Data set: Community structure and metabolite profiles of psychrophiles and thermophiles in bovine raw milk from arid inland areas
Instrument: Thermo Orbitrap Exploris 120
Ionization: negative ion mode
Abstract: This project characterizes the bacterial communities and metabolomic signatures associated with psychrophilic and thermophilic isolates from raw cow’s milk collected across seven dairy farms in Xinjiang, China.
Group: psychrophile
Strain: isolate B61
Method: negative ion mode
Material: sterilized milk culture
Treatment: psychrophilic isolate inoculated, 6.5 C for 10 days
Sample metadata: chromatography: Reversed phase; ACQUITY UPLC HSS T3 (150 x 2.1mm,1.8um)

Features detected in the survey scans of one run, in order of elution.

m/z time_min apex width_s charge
636.8571 0.89 2.7e4 13 -
955.7888 0.89 2.4e4 3 -
221.9820 0.89 2.2e4 4 -
638.8456 0.89 2.2e4 4 -
698.8133 0.89 1.5e4 4 -
642.8488 0.89 1.7e5 4 1
604.8730 0.89 1.3e5 4 -
559.8910 0.89 1.0e5 5 -
222.9783 0.89 9.2e4 3 -
238.9318 0.89 8.9e4 5 -
682.8413 0.89 8.0e4 3 -
493.9187 0.89 5.1e4 4 -
898.8244 0.89 4.8e4 3 -
410.8914 0.89 4.2e4 14 -
660.8693 0.89 3.8e4 3 -
653.8506 0.89 3.6e4 5 -
856.7897 0.89 3.4e4 3 -
524.8939 0.89 3.2e4 4 -
721.8382 0.89 2.8e4 3 -
183.0300 0.89 2.2e4 6 -
436.9492 0.89 2.1e4 2 -
358.9544 0.90 1.4e5 2 -
326.9301 0.90 9.6e4 7 -
577.8760 0.90 7.5e4 4 1
290.9660 0.90 7.0e4 2 -
672.8622 0.90 6.8e4 4 -
884.7864 0.90 4.6e4 5 -
137.0246 0.90 4.1e4 10 -
713.8513 0.90 3.9e4 4 -
550.9211 0.90 3.5e4 4 -
618.9089 0.90 3.2e4 3 -
357.9566 0.90 3.2e4 2 -
538.8847 0.90 2.9e4 2 -
759.8139 0.90 2.8e4 1 -
255.0728 0.90 2.8e4 7 -
162.0490 0.90 2.5e4 5 -
289.9680 0.90 2.4e4 1 -
164.0354 0.90 2.3e4 4 -
444.8914 0.90 2.1e4 5 -
232.9868 0.90 2.1e4 5 -
165.0558 0.90 2.0e4 4 -
710.8356 0.90 9.5e4 4 -
130.9443 0.90 6.5e4 4 -
816.8000 0.90 5.4e4 4 -
241.0831 0.90 5.3e4 4 -
619.8568 0.90 5.2e4 5 -
374.9269 0.90 3.9e4 3 -
348.8958 0.90 3.9e4 3 -
755.8310 0.90 3.6e4 3 -
974.7787 0.90 3.3e4 5 -
748.8135 0.90 3.3e4 4 -
751.8283 0.90 3.2e4 5 -
842.8079 0.90 2.8e4 4 -
151.0402 0.90 2.6e4 7 -
454.8601 0.90 2.5e4 4 -
770.8156 0.90 2.1e4 3 -
394.9172 0.91 1.5e5 6 -
508.8905 0.91 1.2e5 4 -
614.8544 0.91 1.1e5 4 -
546.8666 0.91 8.5e4 5 -
528.8770 0.91 6.9e4 17 -
389.1192 0.91 6.1e4 3 -
778.8235 0.91 6.0e4 4 -
687.8444 0.91 3.9e4 4 -
952.7735 0.91 3.8e4 4 -
157.0119 0.91 3.7e4 4 -
484.8710 0.91 3.7e4 3 -
658.8217 0.91 3.6e4 2 -
551.8690 0.91 3.3e4 4 -
706.8324 0.91 2.6e4 4 -
718.8421 0.91 2.4e4 3 -
922.7643 0.91 2.2e4 5 -
990.7548 0.91 1.9e4 2 -
303.2333 0.91 1.8e4 4 -
438.8862 0.91 1.9e5 4 -
304.9271 0.91 1.6e5 4 -
478.8791 0.91 5.5e4 13 -
543.8823 0.91 5.5e4 5 -
680.8268 0.91 5.2e4 4 -
416.8829 0.91 4.6e4 3 -
522.8477 0.91 4.0e4 3 -
334.9199 0.91 4.0e4 3 -
924.7795 0.91 3.7e4 4 -
750.8283 0.91 3.5e4 5 -
793.8095 0.91 2.9e4 3 -
130.9577 0.91 2.7e4 5 -
299.0984 0.91 2.6e4 2 -
170.9650 0.91 2.6e4 5 -
266.9324 0.91 2.6e4 3 -
517.8753 0.91 2.6e4 3 -
404.1047 0.91 2.4e4 2 -
333.9376 0.91 2.1e4 2 -
661.8392 0.91 1.8e4 2 -
832.7793 0.91 1.7e4 3 -
112.9817 0.92 8.7e4 3 -
236.9397 0.92 4.9e4 6 -
590.8342 0.92 4.8e4 3 -
196.9470 0.92 4.0e4 5 -
309.0205 0.92 3.7e4 3 -
585.8631 0.92 3.7e4 5 -
456.8757 0.92 3.6e4 4 -
552.8580 0.92 3.4e4 2 -
152.0354 0.92 3.0e4 4 -
190.9550 0.92 2.5e4 9 -
388.8884 0.92 2.5e4 4 -
760.8202 0.92 2.2e4 2 -
116.0354 0.92 2.2e4 4 -
239.0775 0.92 1.8e4 6 -
666.8326 0.92 1.7e4 3 -
344.8965 0.92 1.6e4 3 -
241.0331 0.92 2.0e5 2 1
181.0719 0.92 6.8e4 2 -
612.8391 0.92 4.4e4 6 -
266.0883 0.92 4.3e4 3 -
571.8654 0.92 3.6e4 4 -
562.8706 0.92 3.2e4 6 -
745.8166 0.92 2.6e4 3 -
683.8412 0.92 2.5e4 2 -
377.0080 0.92 2.2e4 2 -
377.0856 0.92 2.1e4 1 -
562.8410 0.92 2.0e4 5 -
615.8536 0.92 1.9e4 4 -
725.8230 0.92 1.7e4 5 -
968.7528 0.92 1.6e4 2 -
370.8986 0.93 1.2e5 5 -
129.9759 0.93 1.1e5 3 -
302.9115 0.93 7.8e4 6 -
258.9424 0.93 5.2e4 8 -
605.8588 0.93 2.8e4 4 -
786.7913 0.93 2.2e4 7 -
193.0355 0.93 2.1e4 4 -
734.8165 0.93 1.9e4 3 -
426.9320 0.93 1.9e4 2 -
854.7790 0.93 1.9e4 5 -
186.9737 0.93 1.8e4 2 -
630.8284 0.93 1.5e4 3 -
888.7762 0.93 1.5e4 2 -
209.0668 0.93 2.3e4 3 -
691.8279 0.93 2.1e4 3 -
657.8341 0.93 2.0e4 2 -
699.8158 0.93 2.0e4 3 -
141.0195 0.93 1.8e4 3 -
126.0310 0.93 1.6e4 13 -
720.8157 0.93 1.5e4 2 -
116.0719 0.94 3.5e4 80 -
798.7980 0.94 1.6e4 4 -
578.8461 0.94 1.5e4 4 1
857.7923 0.94 1.5e4 1 -
320.9008 0.94 1.3e4 4 -
218.9635 0.94 8.5e4 3 -
234.9239 0.94 6.3e4 6 -
624.8474 0.94 2.2e4 4 -
744.8096 0.94 2.0e4 2 -
590.8564 0.94 2.0e4 2 -
865.7788 0.94 1.6e4 1 -
632.8326 0.94 1.3e4 4 -
154.9475 0.95 5.7e4 3 -
173.9576 0.95 4.0e4 3 -
711.8240 0.95 1.7e4 3 -
658.8401 0.95 1.7e4 2 -
219.9631 0.95 1.6e4 1 -
581.8593 0.95 1.6e4 3 -
232.9248 0.95 6.1e4 3 -
570.8583 0.95 1.3e4 5 -
278.9311 0.96 1.7e4 2 -
604.8494 0.96 1.6e4 3 -
677.8292 0.96 1.3e4 3 -
556.8606 0.97 1.8e4 6 -
623.8408 0.97 1.8e4 6 -
548.8724 0.97 1.7e4 4 -
696.8206 0.97 1.3e4 3 -
100.9338 0.98 1.2e5 4 -
144.9236 0.98 3.9e4 4 -
589.8469 0.98 1.3e4 5 -
568.8700 1.00 2.1e4 14 -
718.8045 1.00 1.6e4 10 -
756.7804 1.01 1.4e4 9 -
128.9807 1.01 1.5e4 9 -
460.8896 1.02 3.9e4 14 -
584.8442 1.02 1.6e4 13 -
652.8305 1.02 1.4e4 10 -
101.0246 1.03 8.8e4 6 1
566.8542 1.03 2.0e4 10 -
476.8638 1.03 2.0e4 14 -
500.8822 1.04 1.9e4 10 -
544.8514 1.04 2.8e4 12 1
342.9037 1.04 2.0e4 16 -
582.8286 1.04 1.9e4 8 -
392.9019 1.05 3.6e4 17 -
650.8164 1.05 2.0e4 8 -
408.8759 1.05 1.6e4 13 -
634.8418 1.05 2.0e4 9 -
516.8567 1.05 1.3e4 9 -
432.8945 1.07 1.5e4 13 -
324.9146 1.08 1.7e4 19 -
112.0042 1.10 1.7e4 4 -
146.9661 1.11 2.7e4 25 -
132.9236 1.11 1.5e4 5 -
151.0264 1.12 1.5e4 3 -
137.0358 1.12 7.1e4 2 1
125.0246 1.12 3.7e4 3 -
289.1407 1.13 2.0e4 2 -
325.1175 1.13 1.9e4 2 -
101.0246 1.14 8.6e4 4 -
158.0824 1.14 4.8e4 3 -
198.0046 1.14 3.9e4 2 -
300.9994 1.14 3.5e4 3 1
312.0953 1.14 2.7e4 2 -
252.0630 1.14 2.2e4 2 -
180.0668 1.14 2.2e4 2 -
173.0820 1.14 1.9e4 4 -
283.1191 1.14 1.6e4 2 -
297.1347 1.14 1.5e4 3 -
243.0625 1.14 1.5e4 3 -
130.9988 1.14 1.4e4 3 -
281.1035 1.14 1.3e4 2 -
203.0927 1.14 1.3e4 3 -
317.0911 1.14 1.3e4 2 -
300.1820 1.14 5.2e4 2 1
127.0151 1.14 4.4e4 8 -
121.0297 1.14 4.1e4 6 -
183.0300 1.14 2.6e4 6 -
201.1134 1.14 2.5e4 3 -
298.9838 1.14 2.3e4 3 -
131.0715 1.14 1.8e4 3 -
257.0781 1.14 1.6e4 2 -
209.0457 1.14 1.6e4 2 -
166.0511 1.14 1.5e4 3 -
311.1142 1.14 1.5e4 2 -
182.0098 1.14 1.5e4 2 -
152.0355 1.14 1.3e4 4 -
206.0131 1.16 5.8e4 2 1
101.0246 1.16 8.7e4 3 -
135.8950 1.17 1.4e4 52 -
225.0172 1.17 9.3e4 3 1
199.0072 1.19 4.7e4 3 -
552.8707 1.19 1.9e4 14 -
215.1289 1.21 1.7e4 6 -
164.0719 1.21 1.5e4 5 -
101.0246 1.21 9.4e4 3 -
117.9288 1.23 1.0e5 14 -
300.0913 1.24 1.6e4 5 -
122.0249 1.25 4.2e4 8 -
200.9865 1.26 2.0e4 13 -
258.0234 1.29 2.3e4 24 -
446.9060 1.29 2.0e4 21 -
117.9288 1.29 1.1e5 3 -
430.9288 1.29 1.5e4 15 -
484.8832 1.30 2.1e4 21 -
468.9058 1.30 1.5e4 19 -
101.0246 1.31 8.7e4 2 -
204.1244 1.32 1.8e4 3 -
396.8916 1.33 1.7e4 25 -
362.9412 1.34 2.4e4 21 -
182.0461 1.35 9.1e4 8 1
378.9186 1.35 3.4e4 24 -
278.9307 1.35 1.5e4 25 -
337.0159 1.37 2.8e4 32 -
294.9538 1.37 2.0e4 24 -
328.9043 1.37 1.6e4 30 -
129.0559 1.37 1.3e5 25 -
117.9288 1.38 1.2e5 6 -
111.0202 1.39 6.1e4 13 -
405.0032 1.39 1.6e4 23 -
101.0246 1.39 9.1e4 3 -
192.0667 1.39 2.6e4 4 1
173.9577 1.40 3.5e4 50 -
416.8958 1.40 1.9e4 21 -
101.0246 1.41 8.9e4 2 -
226.9662 1.43 2.9e4 31 -
242.9438 1.44 4.3e4 30 -
310.9315 1.44 3.1e4 29 -
350.9237 1.46 1.5e4 24 -
117.9289 1.47 1.2e5 3 -
270.8892 1.47 3.9e4 113 -
114.9343 1.49 5.9e4 23 -
130.0876 1.49 5.5e4 12 -
140.9863 1.49 1.6e4 10 -
351.8597 1.50 2.7e4 32 -
112.9861 1.51 1.9e5 3 -
218.9637 1.51 8.0e4 61 -
241.0333 1.51 3.5e4 33 -
117.9289 1.52 1.3e5 5 -
101.0247 1.52 9.0e4 3 -
274.8810 1.53 6.6e4 114 -
101.0247 1.54 8.9e4 2 -
313.9315 1.55 3.0e4 42 -
140.9863 1.55 1.6e4 9 -
466.9739 1.57 1.5e4 23 -
129.0560 1.58 1.3e5 13 -
111.0203 1.58 5.5e4 4 -
117.9289 1.58 1.4e5 13 -
269.0283 1.61 4.0e4 46 -
194.9154 1.61 3.9e4 31 -
101.0247 1.62 9.6e4 6 -
111.0203 1.63 5.8e4 3 -
350.8608 1.65 1.0e5 101 -
132.9237 1.65 1.5e4 5 -
112.9861 1.66 1.3e5 2 -
310.9025 1.66 1.5e4 25 -
118.9271 1.69 3.9e4 35 -
147.0301 1.71 2.2e4 61 -
318.8486 1.72 2.8e4 88 -
292.8919 1.72 1.6e4 15 -
129.0560 1.72 1.4e5 6 1
113.0247 1.72 2.5e4 198 -
197.9101 1.73 1.5e4 8 -
105.0196 1.74 1.4e4 15 -
128.0356 1.74 4.8e4 250 -
122.0250 1.74 4.5e4 22 -
194.8969 1.74 3.2e4 16 -
162.0562 1.74 1.7e4 4 -
238.0838 1.74 1.4e4 14 -
133.0145 1.74 1.4e4 26 -
129.0560 1.75 1.5e5 2 -
101.0247 1.75 1.0e5 4 -
266.0205 1.75 6.0e4 6 1
232.9250 1.75 5.7e4 47 -
286.9124 1.75 5.4e4 35 -
345.9636 1.75 2.4e4 5 -
371.9983 1.75 8.1e4 4 1
145.0509 1.75 7.1e4 131 -
424.9887 1.75 4.1e4 23 1
327.9912 1.75 3.4e4 5 -
395.9784 1.75 3.2e4 6 -
297.9585 1.75 2.8e4 4 -
380.0009 1.75 2.2e4 5 -
253.9686 1.75 1.9e4 3 -
347.9599 1.75 1.5e4 5 -
317.8489 1.75 1.4e4 36 -
347.0111 1.76 1.8e5 27 1
100.9339 1.76 7.8e4 5 -
242.8734 1.76 5.5e4 105 -
312.0136 1.76 3.0e4 5 -
181.0065 1.76 3.0e4 5 -
463.9660 1.76 1.8e4 6 -
314.0106 1.76 1.4e4 6 -
208.9349 1.77 1.9e5 65 -
187.0615 1.77 1.1e5 72 1
210.9320 1.77 7.4e4 62 -
111.0453 1.77 2.4e4 29 -
273.8834 1.77 1.3e5 115 -
176.8951 1.78 3.0e4 91 -
192.0598 1.78 2.8e4 35 1
290.8943 1.78 2.6e4 39 -
316.8479 1.78 2.2e4 79 -
315.8489 1.78 1.9e4 54 -
130.0512 1.78 1.6e4 80 -
349.0074 1.78 1.4e4 6 -
240.8712 1.79 1.3e5 115 -
159.0302 1.79 2.6e4 63 -
114.9343 1.79 6.7e4 62 -
111.0203 1.79 6.1e4 22 -
129.0196 1.79 4.4e4 252 -
368.8715 1.79 2.6e4 40 -
173.0363 1.79 1.8e4 6 -
236.8708 1.80 5.2e4 108 -
288.9093 1.80 2.6e4 26 -
193.9113 1.80 1.4e4 71 -
209.9345 1.80 2.3e4 30 -
129.0559 1.81 1.4e5 2 -
428.8385 1.81 1.8e4 24 1
196.9103 1.81 6.2e4 114 -
312.8499 1.81 1.7e4 54 -
130.0876 1.82 5.4e4 25 -
122.0250 1.82 4.6e4 31 -
155.0102 1.82 2.3e4 102 -
124.0406 1.83 3.6e4 108 -
234.8725 1.83 8.0e4 108 -
129.0560 1.84 1.3e5 9 -
239.8718 1.84 5.6e4 110 -
101.0247 1.84 9.1e4 2 -
235.9539 1.85 4.3e4 66 -
352.8580 1.85 1.7e4 43 -
196.0111 1.85 1.5e4 4 -
339.7966 1.85 1.4e4 63 -
237.8716 1.87 9.3e4 114 -
398.9863 1.87 2.1e4 39 -
101.0247 1.88 8.7e4 1 -
112.9859 1.89 1.0e5 7 -
194.9174 1.89 3.8e4 40 -
101.0247 1.91 9.2e4 4 -
117.9289 1.92 1.3e5 1 -
340.7963 1.92 2.5e4 71 -
111.0454 1.93 1.9e4 35 -
173.0553 1.95 1.7e4 8 -
117.9289 1.96 1.3e5 2 -
101.0247 1.97 9.2e4 2 -
117.9289 1.98 1.3e5 5 -
129.0560 1.98 1.3e5 6 -
214.9495 1.98 2.1e4 48 -
238.8705 1.99 9.2e4 110 -
134.0475 2.00 1.9e4 15 -
337.7971 2.01 1.9e4 63 -
194.9161 2.03 3.4e4 8 -
173.0557 2.03 1.6e4 13 -
356.9243 2.03 2.2e4 116 -
334.7981 2.04 1.5e4 62 -
112.9553 2.05 1.5e4 21 -
101.0246 2.07 8.7e4 2 -
